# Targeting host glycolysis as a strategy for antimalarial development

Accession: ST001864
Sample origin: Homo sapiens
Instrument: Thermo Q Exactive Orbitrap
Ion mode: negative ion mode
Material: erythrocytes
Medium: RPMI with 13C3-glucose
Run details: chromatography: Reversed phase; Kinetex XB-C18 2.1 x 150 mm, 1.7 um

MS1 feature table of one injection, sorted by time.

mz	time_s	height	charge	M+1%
192.077	124	9.6e3	-	-
233.867	124	9.0e3	-	-
140.082	124	7.5e3	-	-
209.067	124	8.6e3	-	-
209.057	125	8.7e3	-	-
238.119	125	8.7e3	-	-
130.094	126	9.5e3	-	-
218.959	126	7.9e3	-	-
119.008	127	1.2e4	-	-
143.081	127	1.0e4	-	-
260.104	127	1.0e4	-	-
109.022	127	8.8e3	-	-
118.968	127	8.3e3	-	-
123.030	127	7.6e3	-	-
172.097	127	9.9e3	-	-
157.011	127	8.4e3	-	-
237.974	128	1.2e4	-	-
211.133	128	8.4e3	-	-
69.010	128	7.5e3	-	-
192.077	129	8.3e3	-	-
168.029	129	7.6e3	-	-
195.051	130	9.6e3	-	-
121.024	130	8.8e3	-	-
147.967	131	9.6e3	-	-
125.023	131	8.6e3	-	-
92.033	131	7.1e3	-	-
171.047	133	9.6e3	-	-
185.056	134	8.6e3	-	-
143.009	134	9.6e3	-	-
157.970	134	9.6e3	-	-
180.988	136	1.1e4	-	-
211.133	136	9.3e3	-	-
204.903	136	8.6e3	-	-
163.039	137	1.0e4	-	-
219.098	137	9.3e3	-	-
125.023	137	9.1e3	-	-
115.001	137	7.6e3	-	-
191.019	137	7.0e3	-	-
173.056	137	1.1e4	-	-
109.998	137	9.2e3	-	-
141.010	137	8.2e3	-	-
225.062	138	1.0e4	-	-
183.040	138	9.3e3	-	-
270.943	139	1.0e4	-	-
159.938	139	9.5e3	-	-
147.029	140	9.4e3	-	-
214.072	141	1.0e4	-	-
109.022	142	8.5e3	-	-
118.931	142	7.6e3	-	-
137.071	142	7.1e3	-	-
60.987	143	1.1e4	-	-
118.968	143	9.1e3	-	-
428.874	143	8.2e3	-	-
223.028	143	8.0e3	-	-
86.000	144	7.4e3	-	-
242.220	144	9.8e3	-	-
260.104	145	9.8e3	-	-
152.001	145	7.8e3	-	-
138.038	145	7.8e3	-	-
159.055	146	6.9e3	-	-
167.081	147	8.2e3	-	-
130.058	149	1.1e4	-	-
125.023	149	9.7e3	-	-
118.050	150	7.8e3	-	-
225.062	151	8.0e3	-	-
201.113	151	7.2e3	-	-
205.072	151	1.0e4	-	-
160.060	151	7.7e3	-	-
144.102	152	1.2e4	-	-
237.974	152	1.0e4	-	-
171.065	152	8.6e3	-	-
124.003	152	7.7e3	-	-
196.061	153	1.1e4	-	-
183.004	153	7.9e3	-	-
142.013	154	1.0e4	-	-
143.020	154	9.5e3	-	-
116.923	154	8.6e3	-	-
218.958	154	8.6e3	-	-
195.051	154	8.5e3	-	-
181.036	154	7.5e3	-	-
140.082	154	8.3e3	-	-
189.007	155	8.4e3	-	-
208.072	155	7.4e3	-	-
175.995	156	8.3e3	-	-
79.956	156	7.6e3	-	-
75.026	157	8.6e3	-	-
60.987	157	1.0e4	-	-
163.039	157	8.1e3	-	-
123.038	157	7.9e3	-	-
219.098	157	7.8e3	-	-
222.120	157	7.4e3	-	-
123.030	157	6.5e3	-	-
207.105	158	9.3e3	-	-
83.012	159	7.6e3	-	-
138.038	160	8.2e3	-	-
165.029	160	8.0e3	-	-
72.016	161	9.4e3	-	-
201.113	161	8.7e3	-	-
122.060	161	8.5e3	-	-
131.008	161	8.4e3	-	-
209.057	161	7.3e3	-	-
163.078	161	7.2e3	-	-
183.138	161	8.0e3	-	-
256.166	162	9.8e3	-	-
109.022	162	9.7e3	-	-
118.968	162	7.9e3	-	-
195.051	163	8.6e3	-	-
157.011	163	7.9e3	-	-
208.072	164	1.1e4	-	-
116.931	164	7.5e3	-	-
99.055	164	7.2e3	-	-
210.921	166	1.0e4	-	-
127.998	166	9.5e3	-	-
173.046	166	9.3e3	-	-
223.118	166	8.8e3	-	-
322.123	167	1.1e4	-	-
190.949	167	1.1e4	-	-
192.077	167	9.3e3	-	-
209.057	167	8.5e3	-	-
238.119	168	9.6e3	-	-
121.051	168	1.1e4	-	-
130.058	168	9.5e3	-	-
125.927	168	9.5e3	-	-
205.072	168	8.8e3	-	-
151.014	168	8.6e3	-	-
204.026	168	8.4e3	-	-
183.040	169	1.1e4	-	-
163.050	169	9.2e3	-	-
72.016	169	8.4e3	-	-
141.010	169	7.2e3	-	-
116.919	170	8.3e3	-	-
133.013	170	7.5e3	-	-
160.039	171	8.7e3	-	-
75.026	171	8.0e3	-	-
121.024	173	7.4e3	-	-
171.065	174	8.0e3	-	-
192.077	175	1.0e4	-	-
225.062	175	9.0e3	-	-
137.071	175	7.6e3	-	-
185.056	176	9.5e3	-	-
118.931	176	7.3e3	-	-
80.013	177	7.2e3	-	-
